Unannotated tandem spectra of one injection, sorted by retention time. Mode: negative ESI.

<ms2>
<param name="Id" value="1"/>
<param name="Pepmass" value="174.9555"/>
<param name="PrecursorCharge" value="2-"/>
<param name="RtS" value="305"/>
<mz>116.9276 118.9653 146.9603 174.9557</mz>
<i>59 182 999 99</i>
</ms2>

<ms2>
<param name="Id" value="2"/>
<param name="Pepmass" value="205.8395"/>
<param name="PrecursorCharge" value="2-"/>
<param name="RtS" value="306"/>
<mz>85.9288 101.9237 125.8723 157.8622 160.8414 161.8492</mz>
<i>43 48 999 184 226 307</i>
</ms2>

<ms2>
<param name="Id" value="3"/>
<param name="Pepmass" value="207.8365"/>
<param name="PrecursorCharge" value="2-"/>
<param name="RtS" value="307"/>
<mz>87.9242 88.9319 103.9191 104.9268 105.9347 118.9428 123.9454 125.8722 127.8692 145.9301 159.8593 162.8385 163.8463 179.9358</mz>
<i>881 110 999 106 84 64 90 470 780 70 117 279 319 250</i>
</ms2>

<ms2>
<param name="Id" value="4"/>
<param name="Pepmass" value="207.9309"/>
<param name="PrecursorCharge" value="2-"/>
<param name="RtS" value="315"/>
<mz>87.9242 88.9318 103.9191 104.9268 105.9347 106.9424 118.9429 123.9455 127.8694 145.9301 179.9359</mz>
<i>999 123 994 120 85 65 59 79 67 68 254</i>
</ms2>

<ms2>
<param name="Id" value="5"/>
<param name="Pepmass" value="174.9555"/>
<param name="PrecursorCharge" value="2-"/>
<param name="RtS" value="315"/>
<mz>116.9278 118.9653 146.9603 174.9557</mz>
<i>58 200 999 104</i>
</ms2>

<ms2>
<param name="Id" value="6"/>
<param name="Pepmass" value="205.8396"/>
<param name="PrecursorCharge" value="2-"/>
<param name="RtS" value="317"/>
<mz>85.9288 101.9236 125.8722 157.8625 160.8415 161.8492 205.8394</mz>
<i>46 51 999 168 234 272 53</i>
</ms2>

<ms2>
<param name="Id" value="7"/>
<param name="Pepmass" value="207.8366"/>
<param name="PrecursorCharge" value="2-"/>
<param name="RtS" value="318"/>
<mz>87.9242 88.9320 103.9191 104.9269 105.9348 106.9426 118.9425 123.9454 125.8722 127.8692 159.8591 162.8383 163.8461 179.9358</mz>
<i>834 80 999 110 91 79 72 111 370 776 89 272 335 254</i>
</ms2>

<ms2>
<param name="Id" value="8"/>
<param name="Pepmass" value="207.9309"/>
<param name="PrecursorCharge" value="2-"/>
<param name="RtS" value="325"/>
<mz>87.9242 88.9320 103.9191 104.9269 105.9345 106.9425 118.9425 123.9454 125.8727 127.8693 145.9296 179.9358</mz>
<i>858 72 999 95 71 75 62 79 41 94 72 243</i>
</ms2>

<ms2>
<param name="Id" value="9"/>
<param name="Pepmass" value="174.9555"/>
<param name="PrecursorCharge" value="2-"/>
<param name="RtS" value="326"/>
<mz>116.9275 118.9652 146.9603 174.9556</mz>
<i>60 180 999 103</i>
</ms2>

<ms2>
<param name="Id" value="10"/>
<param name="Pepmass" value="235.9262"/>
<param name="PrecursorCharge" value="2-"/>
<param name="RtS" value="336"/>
<mz>53.3031 87.9242 88.9319 90.9475 101.9397 102.9478 103.9191 104.9271 105.9344 106.9424 145.9300 146.9378 164.9299 190.9276</mz>
<i>41 617 321 95 293 362 999 64 56 122 386 449 102 144</i>
</ms2>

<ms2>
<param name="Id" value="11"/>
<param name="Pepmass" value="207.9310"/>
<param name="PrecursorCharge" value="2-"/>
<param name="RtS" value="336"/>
<mz>87.9242 88.9319 103.9192 104.9271 105.9347 106.9428 118.9426 123.9453 127.8692 137.0346 145.9296 152.0461 165.0663 179.9354</mz>
<i>905 105 999 93 84 63 62 70 81 111 70 59 91 207</i>
</ms2>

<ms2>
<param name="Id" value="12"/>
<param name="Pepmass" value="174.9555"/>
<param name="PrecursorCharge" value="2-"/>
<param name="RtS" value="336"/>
<mz>116.9274 118.9653 146.9603 174.9556</mz>
<i>51 212 999 102</i>
</ms2>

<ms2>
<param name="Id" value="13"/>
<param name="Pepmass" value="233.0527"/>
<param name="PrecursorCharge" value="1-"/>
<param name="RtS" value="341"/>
<mz>153.0516 154.0690 197.0757</mz>
<i>58 66 999</i>
</ms2>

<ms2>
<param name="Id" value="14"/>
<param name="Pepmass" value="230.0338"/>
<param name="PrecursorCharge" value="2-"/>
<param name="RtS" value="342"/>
<mz>151.0502 152.0453 194.0566</mz>
<i>58 113 999</i>
</ms2>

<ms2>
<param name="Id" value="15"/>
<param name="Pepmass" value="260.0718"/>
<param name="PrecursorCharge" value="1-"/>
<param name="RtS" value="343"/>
<mz>61.9872 196.0677</mz>
<i>999 114</i>
</ms2>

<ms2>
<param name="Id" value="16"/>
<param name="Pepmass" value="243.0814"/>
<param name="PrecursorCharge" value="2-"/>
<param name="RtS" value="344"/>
<mz>71.1738 72.0302 73.6351 74.5595 84.5903 118.5903 136.2209 153.0516 197.0756</mz>
<i>80 81 82 76 93 84 84 114 999</i>
</ms2>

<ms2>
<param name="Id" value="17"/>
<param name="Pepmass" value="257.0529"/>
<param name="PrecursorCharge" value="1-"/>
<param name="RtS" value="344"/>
<mz>61.9872 193.0490</mz>
<i>999 91</i>
</ms2>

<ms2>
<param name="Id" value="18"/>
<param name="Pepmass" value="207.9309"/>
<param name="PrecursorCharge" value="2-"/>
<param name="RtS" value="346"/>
<mz>87.9242 88.9320 90.9477 101.9395 103.9192 104.9268 105.9346 106.9427 118.9427 123.9455 127.8693 145.9296 162.9320 179.9358</mz>
<i>871 92 41 49 999 104 86 74 56 91 51 63 43 215</i>
</ms2>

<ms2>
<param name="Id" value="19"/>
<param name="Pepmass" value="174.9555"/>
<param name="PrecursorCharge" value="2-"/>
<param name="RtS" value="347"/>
<mz>118.9653 146.9603 174.9554</mz>
<i>202 999 111</i>
</ms2>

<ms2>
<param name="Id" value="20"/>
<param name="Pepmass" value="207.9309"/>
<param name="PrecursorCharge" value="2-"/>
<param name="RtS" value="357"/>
<mz>87.9242 88.9321 103.9192 104.9272 105.9348 106.9424 118.9428 123.9457 125.8725 127.8690 145.9296 179.9358</mz>
<i>933 65 999 135 114 72 64 98 44 47 65 226</i>
</ms2>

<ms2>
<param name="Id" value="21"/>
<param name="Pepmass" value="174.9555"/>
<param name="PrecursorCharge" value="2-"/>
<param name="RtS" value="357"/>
<mz>116.9275 118.9652 146.9603 174.9553</mz>
<i>41 215 999 101</i>
</ms2>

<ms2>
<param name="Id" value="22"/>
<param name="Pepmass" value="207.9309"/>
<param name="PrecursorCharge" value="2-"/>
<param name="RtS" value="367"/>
<mz>87.9242 88.9317 90.9474 103.9191 104.9273 105.9347 106.9427 118.9423 123.9456 127.8688 179.9362</mz>
<i>764 77 43 999 119 83 44 49 120 83 261</i>
</ms2>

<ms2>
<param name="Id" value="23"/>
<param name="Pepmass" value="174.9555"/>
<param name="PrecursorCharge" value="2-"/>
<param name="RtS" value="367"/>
<mz>118.9652 146.9603 174.9555</mz>
<i>176 999 103</i>
</ms2>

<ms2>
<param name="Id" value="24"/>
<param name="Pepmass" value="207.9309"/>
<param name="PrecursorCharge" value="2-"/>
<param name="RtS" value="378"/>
<mz>87.9242 88.9317 103.9192 104.9267 105.9347 106.9426 118.9426 123.9452 127.8690 145.9298 179.9359</mz>
<i>789 67 999 96 82 51 66 96 52 48 240</i>
</ms2>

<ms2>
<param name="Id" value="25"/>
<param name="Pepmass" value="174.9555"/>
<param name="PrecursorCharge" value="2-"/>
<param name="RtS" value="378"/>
<mz>116.9275 118.9651 146.9602 174.9556</mz>
<i>42 213 999 112</i>
</ms2>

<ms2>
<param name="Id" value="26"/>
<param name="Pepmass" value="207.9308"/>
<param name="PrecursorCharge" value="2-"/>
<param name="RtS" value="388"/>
<mz>87.9242 88.9318 103.9191 104.9269 105.9346 106.9424 118.9423 123.9451 127.8690 179.9358</mz>
<i>922 72 999 155 118 63 44 131 57 233</i>
</ms2>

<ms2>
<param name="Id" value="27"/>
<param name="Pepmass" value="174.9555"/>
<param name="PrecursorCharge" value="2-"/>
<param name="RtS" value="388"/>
<mz>118.9652 146.9602 174.9557</mz>
<i>195 999 96</i>
</ms2>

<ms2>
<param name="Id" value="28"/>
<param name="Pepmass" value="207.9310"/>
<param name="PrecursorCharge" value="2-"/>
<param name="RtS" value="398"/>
<mz>87.9242 88.9321 103.9191 104.9267 105.9347 106.9425 118.9426 123.9457 127.8691 145.9296 179.9353</mz>
<i>856 81 999 116 114 71 67 76 67 48 230</i>
</ms2>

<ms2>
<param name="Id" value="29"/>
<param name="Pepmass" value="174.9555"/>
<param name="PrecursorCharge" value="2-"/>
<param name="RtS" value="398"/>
<mz>116.9274 118.9652 146.9603 174.9555</mz>
<i>40 215 999 100</i>
</ms2>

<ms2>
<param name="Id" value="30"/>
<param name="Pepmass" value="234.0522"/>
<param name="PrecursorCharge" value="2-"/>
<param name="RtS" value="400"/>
<mz>98.0237 137.0348 191.0459 234.0520</mz>
<i>733 103 32 999</i>
</ms2>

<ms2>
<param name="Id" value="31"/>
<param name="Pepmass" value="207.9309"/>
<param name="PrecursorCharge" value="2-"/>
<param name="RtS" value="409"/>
<mz>87.9242 88.9320 103.9192 104.9271 105.9351 106.9426 118.9425 123.9459 127.8693 145.9303 179.9360</mz>
<i>839 65 999 104 111 64 64 75 55 41 217</i>
</ms2>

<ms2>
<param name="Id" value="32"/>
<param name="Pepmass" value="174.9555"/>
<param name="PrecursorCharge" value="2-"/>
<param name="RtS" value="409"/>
<mz>118.9652 146.9603 174.9556</mz>
<i>207 999 97</i>
</ms2>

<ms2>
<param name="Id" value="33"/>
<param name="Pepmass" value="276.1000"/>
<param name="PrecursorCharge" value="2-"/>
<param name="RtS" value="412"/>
<mz>61.9872 212.0948</mz>
<i>999 42</i>
</ms2>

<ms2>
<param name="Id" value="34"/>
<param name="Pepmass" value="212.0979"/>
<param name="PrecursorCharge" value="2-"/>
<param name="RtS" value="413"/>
<mz>122.0237 137.0347 138.0410 152.0456 153.0519 168.0855 169.0914 170.0975 178.0253 194.0875 212.0975</mz>
<i>34 506 30 40 146 91 314 80 29 26 999</i>
</ms2>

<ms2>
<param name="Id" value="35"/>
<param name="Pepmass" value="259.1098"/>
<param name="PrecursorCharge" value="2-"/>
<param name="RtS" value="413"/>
<mz>58.0071 58.9901 59.6830 117.5611 137.0344 139.8546 154.5766 174.9982 213.1035 232.3584</mz>
<i>104 94 91 109 163 100 98 165 999 109</i>
</ms2>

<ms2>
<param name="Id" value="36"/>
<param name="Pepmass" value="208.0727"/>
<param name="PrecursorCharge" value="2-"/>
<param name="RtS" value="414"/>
<mz>107.0366 122.0236 137.0347 152.0457 161.0713 165.0662 190.0610 208.0724</mz>
<i>25 31 480 232 22 421 39 999</i>
</ms2>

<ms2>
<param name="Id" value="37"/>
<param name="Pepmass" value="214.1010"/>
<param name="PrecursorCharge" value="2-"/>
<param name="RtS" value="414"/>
<mz>108.0398 123.0272 137.0347 138.0386 139.0452 153.0516 154.0558 167.1061 169.0911 170.0957 171.1012 179.0290 195.0891 196.0961</mz>
<i>53 79 602 999 89 173 366 75 94 542 984 41 41 82</i>
</ms2>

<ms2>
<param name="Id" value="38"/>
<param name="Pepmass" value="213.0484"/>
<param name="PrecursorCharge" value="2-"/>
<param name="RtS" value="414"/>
<mz>107.0368 122.0237 137.0347 138.0410 153.0519 166.1029 169.0914 170.0976 195.0928</mz>
<i>44 49 999 74 327 43 274 646 49</i>
</ms2>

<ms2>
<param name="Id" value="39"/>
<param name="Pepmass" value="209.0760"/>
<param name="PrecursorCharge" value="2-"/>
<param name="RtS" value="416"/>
<mz>137.0347 138.0385 145.0073 151.0224 152.0453 153.0494 165.0661 166.0697 179.0290 191.0646 209.0757</mz>
<i>151 268 20 15 70 135 44 343 15 33 999</i>
</ms2>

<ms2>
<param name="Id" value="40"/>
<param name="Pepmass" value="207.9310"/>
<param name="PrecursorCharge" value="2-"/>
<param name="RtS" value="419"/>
<mz>87.9240 103.9190 107.0366 122.0239 137.0347 152.0457 161.0712 165.0662 190.0618</mz>
<i>102 86 52 55 999 500 44 921 75</i>
</ms2>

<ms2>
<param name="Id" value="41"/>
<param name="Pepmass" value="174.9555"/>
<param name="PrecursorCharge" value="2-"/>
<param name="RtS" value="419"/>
<mz>118.9652 146.9603 174.9556</mz>
<i>200 999 110</i>
</ms2>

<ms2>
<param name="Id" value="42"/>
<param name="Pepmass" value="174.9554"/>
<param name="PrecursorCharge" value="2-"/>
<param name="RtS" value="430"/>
<mz>118.9652 146.9602 174.9555</mz>
<i>203 999 96</i>
</ms2>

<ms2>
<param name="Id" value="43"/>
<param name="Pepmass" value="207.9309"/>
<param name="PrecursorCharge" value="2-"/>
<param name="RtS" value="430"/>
<mz>87.9242 88.9320 103.9191 104.9270 105.9347 106.9423 118.9421 123.9454 145.9302 165.0669 179.9356</mz>
<i>858 97 999 121 85 52 75 157 57 42 215</i>
</ms2>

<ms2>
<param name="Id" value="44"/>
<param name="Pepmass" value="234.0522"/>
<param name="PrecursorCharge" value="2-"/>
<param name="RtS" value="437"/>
<mz>96.0079 97.0158 98.0236 137.0347 191.0460 234.0519</mz>
<i>28 42 679 112 50 999</i>
</ms2>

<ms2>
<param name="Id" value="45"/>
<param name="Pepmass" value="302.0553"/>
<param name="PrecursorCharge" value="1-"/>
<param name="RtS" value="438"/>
<mz>98.0235 137.0345 191.0458 234.0518 266.0784</mz>
<i>155 55 40 999 51</i>
</ms2>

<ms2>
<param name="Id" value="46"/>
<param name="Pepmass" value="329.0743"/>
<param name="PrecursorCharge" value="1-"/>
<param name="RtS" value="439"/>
<mz>61.9872 121.4249</mz>
<i>999 43</i>
</ms2>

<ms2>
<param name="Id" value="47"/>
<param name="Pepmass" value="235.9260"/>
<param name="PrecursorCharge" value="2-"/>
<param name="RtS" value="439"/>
<mz>87.9242 88.9321 90.9477 98.0236 101.9399 102.9478 103.9192 104.9271 106.9424 145.9299 146.9380 164.9301 182.9416 190.9280</mz>
<i>647 280 69 77 205 394 999 47 103 342 455 119 41 167</i>
</ms2>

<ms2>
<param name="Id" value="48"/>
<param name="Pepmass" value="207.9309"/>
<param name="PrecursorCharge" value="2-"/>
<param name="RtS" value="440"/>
<mz>87.9242 88.9321 103.9191 104.9271 105.9348 106.9424 118.9425 123.9457 179.9359</mz>
<i>748 60 999 101 93 57 57 76 253</i>
</ms2>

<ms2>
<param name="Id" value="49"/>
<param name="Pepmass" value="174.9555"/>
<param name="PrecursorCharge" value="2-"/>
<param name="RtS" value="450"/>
<mz>118.9652 146.9603 174.9556</mz>
<i>187 999 102</i>
</ms2>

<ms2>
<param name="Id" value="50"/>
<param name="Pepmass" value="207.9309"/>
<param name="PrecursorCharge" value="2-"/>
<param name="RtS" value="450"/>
<mz>87.9242 90.9478 103.9192 104.9273 105.9348 106.9428 118.9428 123.9456 145.9299 166.0613 179.9363</mz>
<i>801 41 999 140 115 53 62 110 54 44 236</i>
</ms2>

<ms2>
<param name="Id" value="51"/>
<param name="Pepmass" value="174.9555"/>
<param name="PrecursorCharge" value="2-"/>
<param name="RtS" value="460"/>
<mz>118.9652 146.9603 174.9555</mz>
<i>196 999 92</i>
</ms2>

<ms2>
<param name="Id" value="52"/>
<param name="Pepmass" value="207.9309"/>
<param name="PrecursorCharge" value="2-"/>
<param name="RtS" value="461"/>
<mz>87.9242 88.9321 103.9191 104.9267 105.9351 106.9424 118.9427 123.9452 145.9302 179.9357</mz>
<i>888 118 999 98 82 74 81 104 48 239</i>
</ms2>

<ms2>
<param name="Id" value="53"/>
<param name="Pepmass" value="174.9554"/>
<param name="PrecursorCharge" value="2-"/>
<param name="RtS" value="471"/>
<mz>118.9652 146.9602 174.9553</mz>
<i>216 999 109</i>
</ms2>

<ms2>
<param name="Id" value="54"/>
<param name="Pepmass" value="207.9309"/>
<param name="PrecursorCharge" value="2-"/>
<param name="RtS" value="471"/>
<mz>87.9242 88.9321 103.9191 104.9269 105.9347 106.9426 118.9425 123.9456 145.9299 179.9354</mz>
<i>921 64 999 113 111 67 67 167 59 238</i>
</ms2>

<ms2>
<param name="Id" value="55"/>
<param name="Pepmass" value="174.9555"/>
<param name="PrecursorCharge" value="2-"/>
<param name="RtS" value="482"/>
<mz>118.9652 146.9603 174.9555</mz>
<i>188 999 105</i>
</ms2>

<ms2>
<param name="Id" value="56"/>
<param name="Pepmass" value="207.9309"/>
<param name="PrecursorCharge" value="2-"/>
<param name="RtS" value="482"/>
<mz>87.9243 88.9320 103.9191 104.9269 105.9346 106.9429 118.9425 123.9448 179.9355</mz>
<i>809 95 999 201 97 67 51 98 242</i>
</ms2>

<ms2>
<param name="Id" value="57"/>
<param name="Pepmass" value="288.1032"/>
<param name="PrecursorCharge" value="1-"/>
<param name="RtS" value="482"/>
<mz>61.9872</mz>
<i>999</i>
</ms2>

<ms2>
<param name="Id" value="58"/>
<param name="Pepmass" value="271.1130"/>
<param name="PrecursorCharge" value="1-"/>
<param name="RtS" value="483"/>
<mz>83.8206 116.3718 124.7383 125.8479 137.0349 225.1069 261.4112</mz>
<i>70 70 77 70 230 999 71</i>
</ms2>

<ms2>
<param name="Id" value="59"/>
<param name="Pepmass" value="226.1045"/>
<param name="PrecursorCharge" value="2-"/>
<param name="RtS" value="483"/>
<mz>108.0398 137.0347 138.0384 152.0457 153.0489 182.1008 183.1043 208.0995</mz>
<i>41 728 999 82 115 61 414 54</i>
</ms2>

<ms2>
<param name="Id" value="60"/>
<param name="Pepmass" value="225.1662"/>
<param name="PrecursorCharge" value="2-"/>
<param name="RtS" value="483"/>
<mz>107.0368 137.0347 152.0453 182.1008</mz>
<i>47 999 104 268</i>
</ms2>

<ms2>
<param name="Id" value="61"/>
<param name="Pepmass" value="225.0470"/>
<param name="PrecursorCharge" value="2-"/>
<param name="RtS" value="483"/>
<mz>107.0365 137.0347 152.0454 182.1008</mz>
<i>42 999 116 296</i>
</ms2>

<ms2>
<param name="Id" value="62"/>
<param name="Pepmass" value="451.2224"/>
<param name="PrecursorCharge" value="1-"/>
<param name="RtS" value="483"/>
<mz>55.9137 58.0263 137.0345 168.8735 225.1070</mz>
<i>63 76 110 74 999</i>
</ms2>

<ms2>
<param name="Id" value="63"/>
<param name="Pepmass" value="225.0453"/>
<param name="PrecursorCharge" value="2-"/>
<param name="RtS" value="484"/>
<mz>107.0365 137.0347 152.0453 182.1009 207.0967</mz>
<i>40 999 115 256 41</i>
</ms2>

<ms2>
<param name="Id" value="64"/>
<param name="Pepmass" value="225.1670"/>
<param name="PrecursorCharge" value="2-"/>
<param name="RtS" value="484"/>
<mz>107.0368 137.0347 152.0455 182.1009</mz>
<i>43 999 120 305</i>
</ms2>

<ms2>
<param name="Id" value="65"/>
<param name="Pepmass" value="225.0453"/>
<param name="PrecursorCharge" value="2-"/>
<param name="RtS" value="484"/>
<mz>107.0366 137.0347 152.0455 182.1009</mz>
<i>42 999 109 273</i>
</ms2>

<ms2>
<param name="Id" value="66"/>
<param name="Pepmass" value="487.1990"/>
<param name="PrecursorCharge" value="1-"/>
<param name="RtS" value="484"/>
<mz>53.2748 91.3862 113.8848 179.6919 225.1067</mz>
<i>185 190 186 195 999</i>
</ms2>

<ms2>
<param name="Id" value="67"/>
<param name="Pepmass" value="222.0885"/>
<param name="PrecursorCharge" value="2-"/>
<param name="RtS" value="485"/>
<mz>107.0364 137.0347 151.0499 152.0454 179.0820 222.0881</mz>
<i>27 559 39 61 128 999</i>
</ms2>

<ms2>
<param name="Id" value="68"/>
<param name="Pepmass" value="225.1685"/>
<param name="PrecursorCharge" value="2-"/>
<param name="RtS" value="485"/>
<mz>107.0365 137.0347 152.0455 182.1008 207.0965</mz>
<i>45 999 105 284 45</i>
</ms2>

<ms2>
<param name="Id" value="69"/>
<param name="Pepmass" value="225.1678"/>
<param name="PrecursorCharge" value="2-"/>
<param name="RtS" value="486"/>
<mz>137.0347 152.0454 182.1007</mz>
<i>999 126 322</i>
</ms2>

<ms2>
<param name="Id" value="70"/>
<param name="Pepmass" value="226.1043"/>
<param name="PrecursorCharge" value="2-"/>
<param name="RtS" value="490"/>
<mz>108.0399 123.0272 137.0348 138.0386 151.0223 152.0454 153.0492 153.0608 179.0284 182.1013 183.1044 208.0993</mz>
<i>51 48 682 999 51 359 571 73 54 80 670 98</i>
</ms2>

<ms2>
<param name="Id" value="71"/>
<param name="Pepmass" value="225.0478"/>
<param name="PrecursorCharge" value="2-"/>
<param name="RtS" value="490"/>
<mz>122.0235 137.0347 150.0190 152.0455 182.1009 207.0965</mz>
<i>70 999 41 569 416 79</i>
</ms2>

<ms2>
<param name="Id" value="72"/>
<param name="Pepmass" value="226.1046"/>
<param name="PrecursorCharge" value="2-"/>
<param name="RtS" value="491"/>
<mz>108.0397 123.0270 137.0347 138.0385 152.0455 153.0492 153.0607 179.0276 179.1095 182.1010 183.1044 208.1008</mz>
<i>54 83 736 999 363 489 71 50 55 131 667 95</i>
</ms2>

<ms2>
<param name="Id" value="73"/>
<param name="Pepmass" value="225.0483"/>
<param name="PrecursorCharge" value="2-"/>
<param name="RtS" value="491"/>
<mz>107.0364 122.0239 137.0347 152.0454 152.0570 182.1008 207.0955</mz>
<i>44 62 999 578 73 492 46</i>
</ms2>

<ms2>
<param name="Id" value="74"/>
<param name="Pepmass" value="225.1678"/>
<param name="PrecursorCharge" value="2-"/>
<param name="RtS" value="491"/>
<mz>107.0368 122.0240 137.0347 150.0190 152.0454 182.1007 207.0965</mz>
<i>41 44 999 40 531 354 45</i>
</ms2>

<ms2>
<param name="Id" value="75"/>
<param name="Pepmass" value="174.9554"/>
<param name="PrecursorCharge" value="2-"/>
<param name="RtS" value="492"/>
<mz>118.9652 146.9602 174.9553</mz>
<i>199 999 100</i>
</ms2>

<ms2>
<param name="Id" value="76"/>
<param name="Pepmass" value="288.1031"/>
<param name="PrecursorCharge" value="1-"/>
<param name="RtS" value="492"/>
<mz>61.9872</mz>
<i>999</i>
</ms2>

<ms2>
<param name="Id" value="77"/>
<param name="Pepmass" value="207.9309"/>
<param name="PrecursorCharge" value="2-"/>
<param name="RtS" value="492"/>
<mz>87.9241 88.9318 103.9191 104.9265 105.9344 106.9426 118.9429 123.9453 145.9298 166.0620 179.9352</mz>
<i>851 45 999 92 72 61 70 109 47 44 212</i>
</ms2>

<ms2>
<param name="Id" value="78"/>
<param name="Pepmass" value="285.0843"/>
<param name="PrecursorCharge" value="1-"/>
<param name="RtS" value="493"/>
<mz>61.9872</mz>
<i>999</i>
</ms2>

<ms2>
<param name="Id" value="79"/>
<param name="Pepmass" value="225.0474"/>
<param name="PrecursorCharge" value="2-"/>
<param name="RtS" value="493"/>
<mz>107.0363 122.0235 137.0347 152.0454 182.1008 207.0975</mz>
<i>40 71 999 548 408 55</i>
</ms2>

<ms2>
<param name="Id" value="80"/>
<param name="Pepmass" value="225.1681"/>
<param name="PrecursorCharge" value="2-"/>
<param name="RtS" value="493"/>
<mz>106.0286 107.0363 122.0235 137.0347 152.0453 152.0570 182.1008 207.0958</mz>
<i>44 44 58 999 491 64 344 40</i>
</ms2>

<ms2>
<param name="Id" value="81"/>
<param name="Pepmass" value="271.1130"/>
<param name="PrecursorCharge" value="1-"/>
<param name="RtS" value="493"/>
<mz>52.0830 78.8714 189.8343 203.8386 225.1076</mz>
<i>179 161 196 163 999</i>
</ms2>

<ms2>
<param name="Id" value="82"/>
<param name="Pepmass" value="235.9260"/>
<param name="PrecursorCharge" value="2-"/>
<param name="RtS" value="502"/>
<mz>87.9242 88.9322 90.9474 101.9399 102.9475 103.9191 105.9346 106.9423 145.9180 145.9297 146.9378 164.9297 190.9272 235.9268</mz>
<i>637 252 77 225 354 999 47 103 52 317 412 73 104 40</i>
</ms2>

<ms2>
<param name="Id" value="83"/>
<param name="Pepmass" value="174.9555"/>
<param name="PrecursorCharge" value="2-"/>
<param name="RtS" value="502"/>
<mz>118.9653 146.9603 174.9556</mz>
<i>201 999 107</i>
</ms2>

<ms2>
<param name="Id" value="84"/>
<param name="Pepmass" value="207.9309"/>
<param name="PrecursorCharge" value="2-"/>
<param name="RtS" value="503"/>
<mz>87.9242 88.9320 103.9192 104.9268 105.9346 106.9423 118.9425 123.9453 127.8691 179.9356</mz>
<i>874 67 999 134 84 62 66 64 54 272</i>
</ms2>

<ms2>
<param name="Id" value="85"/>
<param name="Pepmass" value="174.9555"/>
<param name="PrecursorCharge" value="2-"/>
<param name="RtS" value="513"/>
<mz>116.9275 118.9652 146.9603 174.9554</mz>
<i>45 208 999 114</i>
</ms2>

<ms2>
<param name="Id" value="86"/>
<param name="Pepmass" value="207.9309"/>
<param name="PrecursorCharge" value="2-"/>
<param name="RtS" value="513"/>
<mz>87.9242 88.9321 103.9191 104.9269 105.9348 106.9425 118.9422 123.9452 145.9294 157.8468 179.9357</mz>
<i>922 61 999 132 110 72 66 98 68 41 248</i>
</ms2>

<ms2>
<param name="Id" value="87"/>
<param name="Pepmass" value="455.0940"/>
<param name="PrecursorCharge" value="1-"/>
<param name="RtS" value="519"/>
<mz>96.0083 98.0237 147.9200 191.0472 234.0518 387.1064</mz>
<i>46 138 41 73 946 999</i>
</ms2>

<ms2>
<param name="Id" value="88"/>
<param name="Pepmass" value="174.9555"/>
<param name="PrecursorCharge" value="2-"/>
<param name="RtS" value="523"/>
<mz>118.9652 146.9603 174.9556</mz>
<i>201 999 99</i>
</ms2>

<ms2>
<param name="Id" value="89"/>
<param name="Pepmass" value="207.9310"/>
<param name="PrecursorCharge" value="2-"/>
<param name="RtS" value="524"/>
<mz>87.9241 88.9318 103.9191 104.9268 105.9347 106.9425 108.4180 118.9422 123.9451 127.8692 179.9353 226.8541</mz>
<i>872 66 999 136 121 84 41 48 107 54 226 41</i>
</ms2>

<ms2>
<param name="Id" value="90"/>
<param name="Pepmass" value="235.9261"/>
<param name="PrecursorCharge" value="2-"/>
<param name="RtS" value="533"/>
<mz>87.9242 88.9319 90.9476 101.9399 102.9478 103.9192 104.9270 105.9346 106.9426 145.9300 146.9379 164.9300 190.9274</mz>
<i>675 250 81 193 426 999 85 51 118 316 509 104 127</i>
</ms2>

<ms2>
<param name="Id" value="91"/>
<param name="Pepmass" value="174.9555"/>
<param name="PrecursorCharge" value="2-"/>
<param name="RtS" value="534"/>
<mz>118.9652 146.9603 174.9553</mz>
<i>206 999 105</i>
</ms2>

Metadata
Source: Homo sapiens
MS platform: Thermo Q Exactive HF hybrid Orbitrap
Material: stool
Time: infancy
Method: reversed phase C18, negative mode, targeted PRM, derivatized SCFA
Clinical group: no peanut allergy
Sample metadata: treatment: control_infant; chromatography: Reversed phase; Acquity BEH C18 (150 x 2mm, 1.7um)
Project: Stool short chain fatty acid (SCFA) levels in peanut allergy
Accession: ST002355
